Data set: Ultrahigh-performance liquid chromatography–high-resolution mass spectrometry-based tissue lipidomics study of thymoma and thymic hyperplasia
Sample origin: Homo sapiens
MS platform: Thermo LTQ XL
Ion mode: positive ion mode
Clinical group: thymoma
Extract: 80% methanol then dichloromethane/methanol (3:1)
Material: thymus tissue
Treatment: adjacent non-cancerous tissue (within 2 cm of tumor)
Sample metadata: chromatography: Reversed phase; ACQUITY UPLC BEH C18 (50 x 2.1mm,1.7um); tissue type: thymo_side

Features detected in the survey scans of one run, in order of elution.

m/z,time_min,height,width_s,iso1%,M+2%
783.724,17.08,6.0e3,4,-,-
187.126,17.08,4.9e3,8,-,-
172.133,17.08,4.4e3,10,-,-
978.845,17.09,2.7e4,7,-,-
103.092,17.09,2.4e4,8,-,-
171.185,17.09,6.1e3,9,-,-
379.000,17.09,5.4e3,9,-,-
833.775,17.09,4.7e3,6,-,-
194.060,17.09,4.3e3,8,-,-
980.861,17.11,5.9e4,7,56,21
105.872,17.11,1.7e4,5,-,-
931.767,17.11,8.4e3,7,-,-
231.116,17.11,7.6e3,9,-,-
359.370,17.11,6.8e3,7,-,-
806.758,17.11,5.8e3,7,-,-
119.089,17.11,4.7e3,6,-,-
942.845,17.12,3.6e4,7,67,-
867.738,17.12,1.6e4,6,48,-
874.832,17.12,1.4e4,6,64,-
430.407,17.12,8.9e3,10,-,-
848.813,17.12,5.6e3,5,-,-
460.267,17.12,5.3e3,7,-,-
806.722,17.12,5.2e3,8,-,-
871.756,17.12,5.0e3,7,-,-
544.455,17.12,4.9e3,6,-,-
250.971,17.12,4.0e3,7,-,-
194.117,17.12,3.6e3,7,-,-
769.709,17.12,3.3e3,5,-,-
709.514,17.12,3.2e3,7,-,-
389.396,17.12,3.1e3,4,-,-
116.143,17.14,5.3e4,9,-,-
117.138,17.14,2.1e4,9,-,-
101.872,17.14,1.8e4,4,-,-
893.754,17.14,1.2e4,6,81,-
883.712,17.14,5.4e3,5,-,-
143.154,17.14,4.9e3,7,-,-
388.341,17.14,4.8e3,7,-,-
909.726,17.14,4.7e3,5,60,-
1006.875,17.14,3.7e3,7,-,-
318.943,17.14,3.7e3,5,-,-
842.726,17.14,3.1e3,4,-,-
324.216,17.15,5.0e4,8,-,-
436.340,17.15,3.2e4,9,27,-
158.964,17.15,5.5e3,8,-,-
114.065,17.15,4.4e3,9,-,-
832.735,17.15,4.3e3,7,-,-
196.811,17.17,1.5e4,7,-,-
829.724,17.17,1.4e4,6,-,-
708.508,17.17,5.7e3,8,-,-
114.091,17.17,3.8e3,7,-,-
239.149,17.19,3.2e3,5,-,-
945.860,17.20,5.5e3,9,-,-
300.201,17.20,3.1e3,7,-,-
904.871,17.22,3.0e4,10,-,-
882.785,17.22,9.8e3,7,-,-
877.753,17.23,5.2e4,9,-,-
876.677,17.23,2.3e4,3,111,-
924.745,17.23,1.8e4,10,-,-
100.761,17.23,9.9e3,9,-,-
103.540,17.25,5.2e4,11,-,-
103.316,17.25,4.2e4,6,-,-
897.727,17.25,3.3e4,9,61,42
876.587,17.25,2.7e4,6,181,-
877.901,17.25,2.6e4,7,-,-
877.053,17.25,2.1e4,4,64,-
877.538,17.25,1.8e4,4,241,-
877.112,17.25,1.4e4,6,172,-
877.952,17.25,1.4e4,8,-,-
903.914,17.25,1.3e4,7,-,-
222.419,17.25,1.3e4,7,-,-
877.142,17.25,1.3e4,4,-,-
315.413,17.25,1.2e4,3,-,-
960.895,17.25,1.2e4,9,-,-
946.840,17.25,1.1e4,11,-,-
241.488,17.25,1.0e4,9,-,-
251.143,17.25,9.2e3,13,-,-
103.205,17.26,7.8e4,7,-,-
219.203,17.26,4.8e4,7,-,-
273.493,17.26,3.6e4,5,-,-
225.707,17.26,3.2e4,8,37,-
198.700,17.26,3.0e4,9,-,-
877.740,17.26,2.9e4,8,78,-
219.454,17.26,2.7e4,8,-,-
198.697,17.26,2.6e4,10,-,-
794.790,17.26,2.2e4,8,-,-
877.683,17.26,2.2e4,9,-,-
877.652,17.26,2.2e4,4,-,-
876.563,17.26,2.1e4,4,171,-
877.165,17.26,1.9e4,4,-,-
225.957,17.26,1.8e4,7,-,-
877.094,17.26,1.5e4,5,-,-
877.078,17.26,1.5e4,7,147,-
961.893,17.26,1.4e4,8,-,-
877.978,17.26,1.4e4,5,-,-
577.483,17.26,1.2e4,4,-,-
219.328,17.26,1.2e4,6,-,-
603.462,17.26,1.1e4,9,-,-
1142.250,17.26,1.1e4,7,-,-
601.481,17.26,1.1e4,8,-,-
885.782,17.26,1.0e4,6,-,-
